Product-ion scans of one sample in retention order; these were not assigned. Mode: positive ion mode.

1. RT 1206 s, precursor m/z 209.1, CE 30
strong (>30%): 52.9 64.8 65.3 65.4 65.4 65.5 65.5 68.3 71.1 77.4 102.1 119.6 132.8 157.2 197.9

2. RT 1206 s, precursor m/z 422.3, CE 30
strong (>30%): 220.8 301.5
medium (5-30%): 56.6 60.8 62.4 68.1 68.2 68.2 68.2 74.0 77.4 97.8 102.2 135.6 156.3 174.6 199.3 211.4 217.3 230.0 303.0

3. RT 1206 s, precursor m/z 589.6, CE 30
strong (>30%): 220.8
medium (5-30%): 55.2 55.4 60.0 63.5 63.5 63.6 64.4 66.0 66.0 66.1 68.8 68.8 68.9 71.5 159.1 161.6 174.6 220.8 258.1 288.1 301.5 403.7 414.1 414.4

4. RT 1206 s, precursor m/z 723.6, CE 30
strong (>30%): 57.0 60.5 60.6 74.2 107.6 119.0 171.6 207.9 209.0 211.1 299.3 301.5 303.2 341.2 356.6 359.5 457.9

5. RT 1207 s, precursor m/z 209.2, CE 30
strong (>30%): 58.5 58.8 61.0 63.4 63.5 68.8 68.8 71.7 74.8 78.0 78.0 80.9 82.1 85.2 85.6 114.4 124.1 128.5 186.7 198.9

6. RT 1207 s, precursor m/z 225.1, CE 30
strong (>30%): 222.7
medium (5-30%): 55.7 58.7 65.4 72.1 74.2 77.5 82.2 84.5 93.7 118.2 140.4 144.9 150.3 208.8

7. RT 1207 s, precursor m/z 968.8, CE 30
strong (>30%): 68.1 92.7 92.8 92.8 161.9 166.8 173.5 266.3 301.5 316.2 496.0 871.5
medium (5-30%): 87.4 95.2

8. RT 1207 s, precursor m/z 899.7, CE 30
strong (>30%): 62.9 68.1 74.1 77.3 80.8 104.1 114.6 170.4 195.3 201.0 224.3 232.4 274.9 280.5 301.5 557.0 892.8
medium (5-30%): 65.5

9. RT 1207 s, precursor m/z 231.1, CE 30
strong (>30%): 50.9 51.5 59.6 62.9 62.9 65.4 65.5 68.1 68.2 68.2 70.9 101.2 102.1 111.9 111.9 123.2 126.1 173.4 175.2 225.6 225.6

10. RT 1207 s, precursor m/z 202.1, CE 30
strong (>30%): 54.3 56.2 60.5 62.3 68.1 68.7 77.3 87.4 109.1 126.3 133.9 148.6 181.8 184.1 185.1

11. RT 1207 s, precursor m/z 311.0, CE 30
strong (>30%): 50.3 50.4 53.1 63.7 84.5 95.9 96.4 101.4 113.6 122.6 159.2 169.0 206.4 220.6 232.2 301.5
medium (5-30%): 65.3 76.7 84.2

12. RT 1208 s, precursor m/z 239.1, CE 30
strong (>30%): 55.2 56.5 57.0 61.0 63.0 65.4 65.6 74.0 77.5 79.0 83.2 85.9 96.7 104.1 136.5 144.0 151.6 157.5 174.6 189.0 193.8 194.6 225.6

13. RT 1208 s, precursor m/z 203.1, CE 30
strong (>30%): 60.1 65.1 65.4 65.4 65.5 65.5 68.2 70.5 70.9 70.9 91.2 107.8 111.1 133.4 153.5 157.6 177.2

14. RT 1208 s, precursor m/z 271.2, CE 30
strong (>30%): 63.0 65.5 73.5 105.4 105.6 118.4 133.5 160.0 222.9
medium (5-30%): 55.3 63.2 64.9 65.5 67.0 141.5 161.7 170.4 255.2

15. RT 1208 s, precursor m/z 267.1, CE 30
strong (>30%): 222.4
medium (5-30%): 62.9 65.4 68.2 68.2 71.1 74.1 137.0 149.8 177.5 208.8 259.1

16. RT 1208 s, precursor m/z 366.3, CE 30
strong (>30%): 52.4 56.7 58.5 62.9 63.0 63.0 63.0 65.5 65.7 68.2 73.8 99.5 106.3 110.8 131.1 265.5 301.5 309.4 317.8 328.6 332.0

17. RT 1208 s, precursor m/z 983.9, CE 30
strong (>30%): 223.3 301.5
medium (5-30%): 68.2 75.4 77.2 83.7 84.4 85.1 99.3 102.1 119.8 131.5 154.0 157.1 161.5 181.4 193.8 216.2 223.3 285.7 320.2 400.2 419.5

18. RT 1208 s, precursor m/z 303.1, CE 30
strong (>30%): 61.1 65.4 68.1 73.9 77.1 91.1 110.2 113.4 127.0 180.6 185.2 186.1 196.9 200.2 209.6 224.1 259.3 277.9 278.3 298.4
medium (5-30%): 65.1 65.3 163.1 176.3 280.1

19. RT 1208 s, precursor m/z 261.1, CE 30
strong (>30%): 54.5 54.5 63.3 63.5 63.5 71.5 127.5 151.8 155.3 158.4 161.4 163.9 218.8 224.0 254.3
medium (5-30%): 66.1

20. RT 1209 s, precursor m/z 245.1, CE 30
strong (>30%): 51.4 62.8 63.2 76.4 84.5 99.3 109.7 114.1 120.3 132.9 149.7 153.6 168.4 182.7 204.4 216.5 225.3 225.3

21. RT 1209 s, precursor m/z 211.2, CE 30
strong (>30%): 54.9 62.6 64.4 65.5 73.6 77.5 83.3 90.4 127.7 199.1 211.1

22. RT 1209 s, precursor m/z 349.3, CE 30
strong (>30%): 65.4 65.4 68.1 68.1 70.9 72.6 74.0 77.2 115.8 211.6 216.0 220.3 225.2 301.5

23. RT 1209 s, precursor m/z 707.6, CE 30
strong (>30%): 222.1 301.5
medium (5-30%): 56.3 62.9 74.1 77.4 77.5 91.0 105.2 112.5 121.5 142.6 146.5 147.2 173.4 201.6 204.8 313.3 432.5 521.8 674.0 688.5

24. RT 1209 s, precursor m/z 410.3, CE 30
strong (>30%): 52.2 58.0 62.9 63.0 65.4 65.5 67.0 68.1 84.5 86.0 89.8 92.8 107.2 164.4 301.5 386.4

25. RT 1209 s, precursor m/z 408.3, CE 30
strong (>30%): 68.7 221.9
medium (5-30%): 51.2 55.0 56.5 58.8 63.5 63.5 66.0 66.0 68.7 69.5 71.5 71.6 102.1 109.9 151.9 152.8 205.1 221.9 239.6 245.8 301.5 352.9 367.3

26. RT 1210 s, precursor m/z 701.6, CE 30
strong (>30%): 56.8 57.7 68.2 68.3 68.3 69.2 73.8 109.4 112.8 133.8 137.2 152.9 222.4 223.2 243.8 301.5
medium (5-30%): 53.0 96.0 96.2 99.7 105.9 154.1 277.5

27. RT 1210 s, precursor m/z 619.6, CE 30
strong (>30%): 51.7 62.9 65.4 65.4 65.5 68.2 71.0 74.0 77.4 84.1 88.4 90.2 92.8 102.3 105.1 107.8 119.1 156.6 301.5 301.5 314.9 377.7 403.5 468.7 545.5 584.5

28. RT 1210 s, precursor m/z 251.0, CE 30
strong (>30%): 52.1 55.8 61.0 61.1 63.5 63.5 63.5 66.0 66.1 66.1 66.5 68.9 69.8 74.1 77.0 85.2 98.7 103.8 121.0 123.3 127.3 155.7 163.5 224.3 224.3
medium (5-30%): 64.0

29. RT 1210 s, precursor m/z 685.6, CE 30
strong (>30%): 301.5
medium (5-30%): 58.5 63.0 65.6 65.8 71.2 73.4 77.4 80.9 96.8 101.5 111.1 113.4 116.7 129.1 165.6 180.6 229.2 232.1 335.4 361.2 364.7 500.4 622.2

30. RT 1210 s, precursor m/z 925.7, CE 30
strong (>30%): 301.5
medium (5-30%): 65.4 65.5 65.6 66.7 68.3 68.3 71.0 74.2 74.2 77.4 109.1 147.0 164.5 169.2 186.7 419.1 642.1

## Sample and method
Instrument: Thermo Q Exactive HF-X Orbitrap
Study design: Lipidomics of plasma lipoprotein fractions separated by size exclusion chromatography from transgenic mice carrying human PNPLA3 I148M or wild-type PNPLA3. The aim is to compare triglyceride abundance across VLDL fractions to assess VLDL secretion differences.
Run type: pooled QC
Method: reversed phase C30, polarity switching
This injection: material: Blood (plasma); chromatography: Reversed phase; Thermo Accucore C30 (150 x 2.1 mm, 2.6 µm); sample source: Plasma VLDL Fraction
Dataset: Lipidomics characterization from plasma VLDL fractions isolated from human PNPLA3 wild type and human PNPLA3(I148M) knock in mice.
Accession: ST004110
